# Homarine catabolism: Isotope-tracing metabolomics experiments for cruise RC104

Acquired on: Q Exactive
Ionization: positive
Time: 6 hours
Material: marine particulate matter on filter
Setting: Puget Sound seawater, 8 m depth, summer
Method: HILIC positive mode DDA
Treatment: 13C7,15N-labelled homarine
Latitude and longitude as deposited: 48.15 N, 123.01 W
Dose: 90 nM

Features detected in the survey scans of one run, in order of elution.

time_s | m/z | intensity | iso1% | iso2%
1482 | 862.812 | 1.1e6 | - | -
1482 | 822.794 | 5.7e5 | 15 | -
1482 | 853.794 | 4.9e5 | - | -
1482 | 559.856 | 4.9e5 | - | -
1482 | 801.815 | 3.3e5 | 41 | -
1482 | 568.874 | 3.3e5 | - | -
1482 | 790.323 | 3.2e5 | - | -
1482 | 413.860 | 3.1e5 | - | -
1482 | 382.905 | 2.5e5 | - | -
1482 | 665.821 | 2.4e5 | - | -
1482 | 128.980 | 2.2e5 | - | -
1482 | 707.811 | 1.9e5 | - | -
1482 | 634.820 | 1.9e5 | - | -
1482 | 843.805 | 1.5e5 | - | -
1482 | 185.115 | 1.4e5 | - | -
1482 | 444.874 | 1.4e5 | - | -
1482 | 603.819 | 1.3e5 | - | -
1482 | 656.803 | 1.3e5 | - | -
1482 | 413.873 | 1.3e5 | - | -
1482 | 128.935 | 8.8e4 | - | -
1482 | 583.811 | 8.7e4 | - | -
1482 | 697.322 | 8.5e4 | - | -
1482 | 507.376 | 7.3e4 | - | -
1482 | 751.775 | 7.1e4 | - | -
1482 | 234.918 | 3.8e7 | - | -
1482 | 380.900 | 9.3e6 | - | -
1482 | 442.901 | 3.5e6 | 7 | -
1482 | 716.830 | 3.2e6 | 12 | -
1482 | 424.864 | 2.6e6 | - | -
1482 | 674.839 | 1.5e6 | - | -
1482 | 552.811 | 1.5e6 | - | -
1482 | 884.794 | 1.1e6 | - | -
1482 | 508.847 | 1.0e6 | - | -
1482 | 614.811 | 6.2e5 | - | -
1482 | 314.903 | 5.3e5 | - | -
1482 | 297.921 | 4.2e5 | - | -
1482 | 169.980 | 3.0e5 | - | -
1482 | 717.332 | 3.0e5 | 134 | -
1482 | 342.886 | 2.7e5 | - | -
1482 | 591.358 | 2.3e5 | - | -
1482 | 749.802 | 2.0e5 | - | -
1482 | 698.767 | 1.9e5 | - | -
1482 | 634.852 | 1.8e5 | - | -
1482 | 885.296 | 1.6e5 | - | -
1482 | 466.887 | 1.5e5 | - | -
1482 | 382.879 | 1.4e5 | - | -
1482 | 538.376 | 1.4e5 | - | -
1482 | 655.331 | 8.1e4 | - | -
1483 | 318.900 | 1.0e7 | - | -
1483 | 610.865 | 4.7e6 | 10 | -
1483 | 705.839 | 2.1e6 | - | -
1483 | 579.865 | 1.5e6 | 16 | -
1483 | 831.812 | 9.7e5 | - | -
1483 | 358.892 | 6.9e5 | - | -
1483 | 601.847 | 6.2e5 | - | -
1483 | 698.793 | 4.9e5 | - | -
1483 | 622.358 | 4.6e5 | 72 | -
1483 | 759.322 | 3.7e5 | - | -
1483 | 528.856 | 3.6e5 | - | -
1483 | 675.340 | 3.4e5 | - | -
1483 | 782.776 | 2.9e5 | - | -
1483 | 696.852 | 2.7e5 | - | -
1483 | 780.803 | 2.3e5 | - | -
1483 | 320.904 | 2.2e5 | - | -
1483 | 466.856 | 2.0e5 | - | -
1483 | 455.865 | 1.8e5 | - | -
1483 | 728.322 | 1.3e5 | - | -
1483 | 317.916 | 9.4e4 | - | -
1483 | 105.988 | 8.6e4 | - | -
1484 | 632.847 | 4.1e6 | - | -
1484 | 758.821 | 1.3e6 | - | -
1484 | 537.874 | 7.1e5 | - | -
1484 | 643.838 | 6.1e5 | - | -
1484 | 769.812 | 5.3e5 | 17 | -
1484 | 695.851 | 3.4e5 | - | -
1484 | 466.842 | 3.2e5 | - | -
1484 | 580.367 | 2.9e5 | - | -
1484 | 101.071 | 2.1e5 | - | -
1484 | 863.815 | 1.6e5 | - | -
1484 | 812.304 | 1.3e5 | - | -
1484 | 687.802 | 1.1e5 | - | -
1484 | 213.939 | 1.1e5 | - | -
1484 | 709.784 | 8.8e4 | - | -
1485 | 381.904 | 5.1e5 | - | -
1485 | 65.020 | 2.4e5 | - | -
1485 | 444.905 | 1.6e5 | - | -
1485 | 276.940 | 1.1e5 | - | -
1485 | 128.930 | 9.4e4 | - | -
1485 | 426.869 | 9.2e4 | - | -
1485 | 611.367 | 8.3e4 | - | -
1485 | 128.976 | 8.2e4 | - | -
1486 | 236.922 | 5.3e5 | - | -
1486 | 528.888 | 4.0e5 | - | -
1486 | 359.922 | 3.3e5 | - | -
1486 | 718.834 | 1.5e5 | - | -
1486 | 519.838 | 1.3e5 | - | -
1486 | 129.090 | 1.2e5 | - | -
1486 | 594.802 | 1.0e5 | - | -
1486 | 771.784 | 9.4e4 | - | -
1486 | 602.850 | 9.1e4 | - | -
1486 | 139.123 | 8.3e4 | - | -
1487 | 677.814 | 7.9e4 | - | -
1487 | 119.082 | 3.1e5 | - | -
1488 | 82.027 | 3.7e5 | - | -
1488 | 128.981 | 1.7e5 | - | -
1490 | 128.927 | 2.0e5 | - | -
1491 | 214.940 | 9.4e4 | - | -
1492 | 128.927 | 1.7e5 | - | -
1493 | 128.576 | 2.7e5 | - | -
1494 | 85.077 | 8.8e5 | - | -
1494 | 128.982 | 1.5e5 | - | -
1495 | 78.956 | 5.8e5 | - | -
1497 | 62.984 | 6.9e5 | - | -
